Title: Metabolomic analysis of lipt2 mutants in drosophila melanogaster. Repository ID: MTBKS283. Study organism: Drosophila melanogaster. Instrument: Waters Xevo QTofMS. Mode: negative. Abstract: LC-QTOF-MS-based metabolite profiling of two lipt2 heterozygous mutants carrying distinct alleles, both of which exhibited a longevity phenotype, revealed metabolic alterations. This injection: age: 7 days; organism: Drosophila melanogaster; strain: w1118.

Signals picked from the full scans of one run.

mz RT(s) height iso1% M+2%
242.956 376 6.1e0 - -
155.073 376 8.1e0 - -
87.047 376 6.1e0 - -
243.968 376 2.0e0 - -
89.025 378 6.7e0 - -
91.001 379 5.1e0 - -
157.996 379 5.1e0 - -
155.069 380 8.1e0 - -
240.975 381 1.3e1 - -
102.954 382 3.8e0 - -
168.839 383 3.0e0 - -
218.012 385 6.1e0 - -
232.983 385 5.1e0 - -
131.073 385 4.1e0 - -
143.071 387 1.0e1 - -
101.019 387 2.0e0 - -
191.021 388 1.2e1 - -
103.036 388 3.0e0 - -
105.020 388 6.1e0 - -
170.838 389 5.1e0 - -
192.956 389 3.0e0 - -
60.016 392 8.0e0 - -
128.956 393 1.1e1 - -
158.983 393 7.1e0 - -
96.965 393 5.2e0 - -
87.043 393 5.0e0 - -
96.042 393 2.0e0 - -
91.002 394 4.1e0 - -
209.007 395 2.0e0 - -
191.016 399 8.1e0 - -
169.053 399 4.1e0 - -
99.041 399 3.0e0 - -
70.949 400 5.1e0 - -
129.086 400 2.0e0 - -
89.023 401 8.1e0 - -
143.072 401 5.1e0 - -
240.968 402 1.3e1 - -
60.019 402 6.1e0 - -
116.967 402 3.0e0 - -
155.070 404 3.0e0 - -
102.957 405 5.1e0 - -
103.037 405 3.0e0 - -
218.010 406 7.6e0 - -
188.968 407 1.4e1 - -
125.043 407 5.0e0 - -
158.992 407 1.0e1 - -
91.008 407 4.5e0 - -
187.058 407 4.1e0 - -
105.015 408 5.1e0 - -
87.044 408 4.0e0 - -
102.954 409 6.1e0 - -
228.160 409 5.1e0 - -
143.025 410 1.1e1 - -
242.969 410 9.1e0 - -
61.021 410 3.0e0 - -
103.037 411 3.0e0 - -
218.001 413 9.1e0 - -
157.995 414 4.1e0 - -
101.021 414 4.1e0 - -
60.017 416 1.1e1 - -
188.971 416 1.0e1 - -
96.965 416 6.1e0 - -
201.024 416 8.7e0 - -
172.825 416 2.0e0 - -
155.089 420 5.1e0 - -
89.025 421 6.1e0 - -
114.052 421 5.8e0 - -
78.961 422 3.0e0 - -
61.017 423 2.0e0 - -
143.029 424 1.3e1 - -
157.996 425 6.1e0 - -
128.963 425 8.1e0 - -
170.076 425 3.0e0 - -
173.080 426 7.1e0 - -
91.001 426 4.1e0 - -
244.965 427 6.1e0 - -
89.021 427 4.1e0 - -
206.977 429 2.0e0 - -
188.972 430 1.3e1 - -
128.956 430 9.1e0 - -
120.032 431 7.1e0 - -
143.023 432 9.1e0 - -
118.920 432 7.7e0 - -
121.028 432 5.1e0 - -
240.974 434 1.3e1 - -
100.932 434 3.0e0 - -
91.003 435 7.1e0 - -
195.043 435 4.1e0 - -
87.046 436 8.1e0 - -
188.970 437 1.1e1 - -
105.016 437 4.1e0 - -
70.943 438 4.1e0 - -
219.007 442 5.1e0 - -
220.989 444 3.0e0 - -
99.044 444 3.0e0 - -
191.086 444 2.0e0 - -
118.921 445 9.1e0 - -
129.088 445 5.1e0 - -
228.154 446 6.1e0 - -
59.871 446 3.0e0 - -
158.992 447 8.1e0 - -
143.027 448 6.8e0 - -
128.008 448 6.1e0 - -
60.017 449 8.1e0 - -
189.976 449 3.0e0 - -
188.970 450 1.2e1 - -
480.588 451 1.5e1 - -
566.942 451 2.0e0 - -
129.092 451 3.8e0 - -
125.048 452 7.1e0 - -
191.095 453 3.0e0 - -
154.086 454 5.1e0 - -
70.950 454 3.0e0 - -
105.020 455 4.1e0 - -
89.021 456 5.1e0 - -
128.958 457 1.3e1 - -
242.975 457 7.1e0 - -
118.916 458 8.1e0 - -
103.038 459 3.0e0 - -
201.026 460 6.1e0 - -
116.973 461 6.1e0 - -
220.990 461 5.1e0 - -
191.016 461 4.1e0 - -
91.004 462 4.1e0 - -
72.944 462 3.0e0 - -
218.133 462 2.0e0 - -
89.024 464 1.0e1 - -
60.019 466 8.1e0 - -
240.970 468 1.4e1 - -
90.998 469 3.0e0 - -
218.005 471 7.1e0 - -
114.057 471 3.0e0 - -
72.942 472 2.0e0 - -
188.972 472 1.2e1 - -
89.027 474 5.1e0 - -
280.128 474 7.1e0 - -
101.026 475 3.0e0 - -
168.832 476 3.0e0 - -
128.953 477 7.1e0 - -
585.334 477 6.1e0 - -
61.016 477 2.0e0 - -
157.989 479 5.1e0 - -
201.025 479 8.1e0 - -
182.981 481 5.1e0 - -
129.008 481 3.0e0 - -
156.076 482 9.6e0 - -
154.081 482 6.1e0 - -
87.043 482 6.1e0 - -
200.122 482 4.1e0 - -
284.983 482 4.1e0 - -
240.972 483 1.0e1 - -
158.989 483 6.9e0 - -
103.042 483 4.1e0 - -
105.021 485 3.0e0 - -
120.042 486 5.1e0 - -
60.017 486 9.7e0 - -
89.023 488 1.1e1 - -
148.062 488 3.0e0 - -
202.027 488 2.0e0 - -
129.086 489 4.1e0 - -
240.968 490 1.2e1 - -
166.970 490 4.1e0 - -
208.998 490 3.0e0 - -
100.938 491 5.1e0 - -
61.017 491 3.0e0 - -
223.020 492 6.1e0 - -
91.003 492 5.8e0 - -
186.956 493 3.0e0 - -
218.000 493 1.0e1 - -
99.011 493 3.0e0 - -
125.043 493 3.0e0 - -
239.093 495 5.1e0 - -
72.940 495 4.1e0 - -
170.085 496 7.1e0 - -
143.020 496 4.5e0 - -
89.029 497 5.1e0 - -
91.002 499 5.1e0 - -
128.961 501 1.0e1 - -
335.054 502 1.2e1 - -
89.021 504 8.1e0 - -
174.949 504 4.1e0 - -
240.973 506 1.1e1 - -
595.881 506 7.1e0 - -
544.916 506 2.0e0 - -
89.026 507 9.0e0 - -
504.931 507 6.3e0 - -
484.963 507 5.1e0 - -
218.007 507 1.0e1 - -
96.959 507 5.1e0 - -
154.086 507 4.1e0 - -
100.944 508 2.0e0 - -
240.973 509 1.1e1 - -
87.044 509 4.1e0 - -
242.969 510 4.1e0 - -
218.000 511 8.1e0 - -
158.986 511 7.1e0 - -
157.086 511 1.5e1 - -
634.913 511 6.1e0 - -
223.016 512 5.1e0 - -
70.949 512 4.1e0 - -
